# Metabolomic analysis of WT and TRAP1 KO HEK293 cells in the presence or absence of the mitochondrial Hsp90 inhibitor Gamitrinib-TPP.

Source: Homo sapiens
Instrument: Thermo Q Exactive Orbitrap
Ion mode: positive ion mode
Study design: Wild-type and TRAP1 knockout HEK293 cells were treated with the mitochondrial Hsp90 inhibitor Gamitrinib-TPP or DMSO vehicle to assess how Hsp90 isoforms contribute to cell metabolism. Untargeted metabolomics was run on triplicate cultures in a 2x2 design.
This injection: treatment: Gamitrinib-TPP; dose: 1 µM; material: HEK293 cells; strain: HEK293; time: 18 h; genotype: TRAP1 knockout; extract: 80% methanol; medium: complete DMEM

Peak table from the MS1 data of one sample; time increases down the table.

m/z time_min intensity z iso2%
135.067 3.84 4.1e4 - -
149.082 3.84 2.0e4 - -
128.057 3.84 1.8e4 - -
142.072 3.84 1.3e4 - -
127.061 3.86 4.3e4 - -
140.057 3.86 2.2e4 - -
98.071 3.86 2.2e4 - -
168.090 3.93 2.0e4 - -
197.103 3.97 2.0e4 - -
205.918 4.02 1.3e4 - -
139.098 4.04 1.6e4 - -
126.066 4.11 1.7e5 - -
260.186 4.11 3.1e4 - -
203.183 4.11 2.2e4 - -
188.092 4.13 2.0e4 - -
134.060 4.20 1.5e5 - -
263.096 4.24 8.8e4 - -
93.045 4.24 1.6e4 - -
82.042 4.24 1.5e4 - -
150.078 4.27 2.5e4 - -
139.061 4.27 2.0e4 - -
128.057 4.27 1.5e4 - -
97.051 4.27 1.3e4 - -
170.073 4.29 5.4e4 - -
195.081 4.31 1.6e4 - -
193.097 4.33 1.9e4 - -
456.986 4.33 1.6e4 - -
264.099 4.33 1.3e4 - -
399.027 4.35 1.0e5 1 -
302.196 4.35 3.8e4 - -
415.001 4.35 3.1e4 1 -
170.093 4.35 1.7e4 - -
484.005 4.35 1.3e4 - -
214.088 4.38 1.7e5 1 -
283.122 4.38 8.7e4 1 -
355.063 4.38 2.9e4 - -
440.054 4.38 1.6e4 - -
80.032 4.38 1.4e4 - -
196.077 4.40 6.3e4 - -
124.076 4.40 5.3e4 - -
213.092 4.40 4.2e4 - -
164.143 4.40 1.5e4 - -
171.078 4.42 4.5e4 - -
151.061 4.42 3.5e4 - -
192.063 4.42 2.5e4 - -
170.075 4.49 4.7e4 - -
208.064 4.51 1.4e5 - -
190.053 4.51 1.5e4 - -
151.061 4.53 4.1e4 - -
194.092 4.53 1.4e4 - -
151.073 4.55 3.1e4 - -
165.925 4.58 2.8e4 - -
108.056 4.58 2.7e4 - -
85.040 4.58 1.8e4 - -
150.055 4.60 1.1e5 - -
161.019 4.60 4.1e4 - -
225.135 4.71 4.1e4 - -
129.041 4.71 1.6e4 - -
126.077 4.73 7.7e4 - -
113.046 4.73 4.4e4 - -
268.118 4.73 3.0e4 - -
153.052 4.73 2.2e4 - -
165.088 4.73 1.5e4 - -
137.082 4.73 1.5e4 - -
122.071 4.73 1.4e4 - -
212.059 4.80 8.9e4 1 -
162.058 4.80 2.2e4 - -
258.135 4.80 1.5e4 - -
248.170 4.82 3.3e4 - -
234.041 4.82 1.2e4 - -
147.053 4.87 2.9e4 - -
126.103 4.89 1.3e4 - -
248.176 4.91 2.0e4 - -
141.091 4.91 2.0e4 - -
246.160 4.93 1.3e4 - -
268.152 5.00 3.6e4 - -
206.118 5.05 1.5e4 - -
246.181 5.05 1.4e4 - -
142.072 5.07 1.4e4 - -
217.986 5.09 7.1e4 - -
233.960 5.11 1.4e4 - -
215.970 5.20 3.1e4 - -
365.921 5.20 2.0e4 - -
348.906 5.20 1.5e4 - -
230.175 5.20 1.3e4 - -
288.940 5.25 1.3e4 - -
244.154 5.29 5.8e4 - -
176.092 5.29 3.8e4 - -
240.102 5.34 4.9e4 1 -
174.055 5.34 1.7e4 - -
150.113 5.41 9.0e4 - -
177.135 5.41 1.5e4 - -
88.087 5.41 1.5e4 - -
236.033 5.43 5.4e4 - -
251.077 5.43 2.3e4 - -
224.029 5.47 1.3e4 - -
232.167 5.52 4.0e4 - -
232.164 5.54 2.6e4 - -
196.064 5.54 2.2e4 - -
268.104 5.56 4.5e4 - -
254.136 5.59 8.2e4 1 -
233.152 5.59 2.3e4 - -
85.028 5.59 1.3e4 - -
232.145 5.63 2.5e4 - -
173.081 5.63 1.5e4 - -
182.190 5.68 1.8e4 - -
137.059 5.74 3.3e4 - -
162.076 5.81 4.8e4 - -
123.092 5.86 7.1e4 - -
152.071 5.86 4.4e4 - -
229.155 5.88 1.6e4 - -
148.043 5.90 3.6e4 - -
220.001 5.90 1.4e4 - -
114.061 5.92 2.5e4 - -
172.119 5.95 1.9e4 - -
210.134 5.97 1.3e4 - -
177.075 5.99 4.3e4 - -
146.926 5.99 1.8e4 - -
227.125 6.01 1.9e5 1 -
152.022 6.01 6.1e4 - -
173.114 6.01 2.2e4 - -
250.128 6.01 1.3e4 - -
115.063 6.04 5.1e4 - -
598.263 6.06 4.7e4 - -
162.112 6.08 1.3e4 - -
166.072 6.10 4.8e4 - -
152.071 6.12 4.3e4 - -
267.109 6.12 3.5e4 - -
152.057 6.12 1.3e4 - -
124.051 6.12 1.3e4 - -
598.764 6.15 3.9e4 - -
115.087 6.15 3.7e4 - -
111.092 6.15 2.7e4 - -
186.912 6.15 1.8e4 - -
114.095 6.15 1.3e4 - -
197.128 6.21 2.4e4 - -
139.050 6.24 1.1e5 - -
225.029 6.30 1.7e4 - -
232.049 6.33 1.7e4 - -
162.951 6.33 1.6e4 - -
407.888 6.33 1.5e4 - -
218.147 6.35 1.1e5 1 -
152.071 6.35 4.0e4 - -
218.156 6.35 2.4e4 - -
202.969 6.35 1.6e4 - -
242.113 6.37 1.4e5 1 -
85.028 6.37 4.8e4 - -
599.270 6.37 4.5e4 2 -
220.971 6.37 2.9e4 - -
255.095 6.37 2.7e4 - -
380.868 6.37 2.0e4 - -
443.898 6.37 1.6e4 - -
219.136 6.39 9.3e4 - -
159.065 6.39 6.4e4 - -
189.073 6.39 4.7e4 - -
444.894 6.39 2.8e4 - -
256.094 6.39 2.8e4 - -
226.988 6.39 2.7e4 - -
278.903 6.39 2.2e4 - -
156.065 6.39 1.7e4 - -
338.884 6.41 2.9e4 - -
304.899 6.41 2.6e4 - -
181.047 6.41 2.0e4 - -
286.996 6.41 1.5e4 - -
146.118 6.43 5.1e4 - -
160.901 6.43 3.2e4 - -
189.123 6.43 2.3e4 - -
207.081 6.43 2.0e4 - -
192.138 6.43 1.3e4 - -
241.155 6.46 3.6e4 - -
271.074 6.46 2.3e4 - -
323.909 6.46 2.2e4 - -
234.918 6.48 4.0e4 - -
215.139 6.48 2.6e4 - -
202.943 6.48 1.8e4 - -
607.268 6.50 1.3e4 2 -
200.034 6.52 3.9e4 - -
150.128 6.52 1.6e4 - -
184.057 6.55 3.1e4 - -
225.034 6.55 1.9e4 - -
159.028 6.55 1.3e4 - -
229.155 6.57 5.1e4 - -
322.910 6.59 1.1e5 - -
184.920 6.59 3.6e4 - -
344.892 6.59 2.0e4 - -
404.913 6.59 1.7e4 - -
204.994 6.59 1.4e4 - -
321.914 6.61 3.1e4 - -
231.084 6.61 2.2e4 - -
225.083 6.61 1.9e4 - -
241.060 6.64 2.6e4 - -
85.051 6.66 1.3e4 - -
152.071 6.68 4.0e4 - -
189.970 6.68 4.0e4 - -
147.959 6.68 2.8e4 - -
302.974 6.68 2.4e4 - -
213.931 6.68 2.4e4 - -
192.944 6.68 2.3e4 - -
229.962 6.68 1.9e4 - -
153.063 6.68 1.7e4 - -
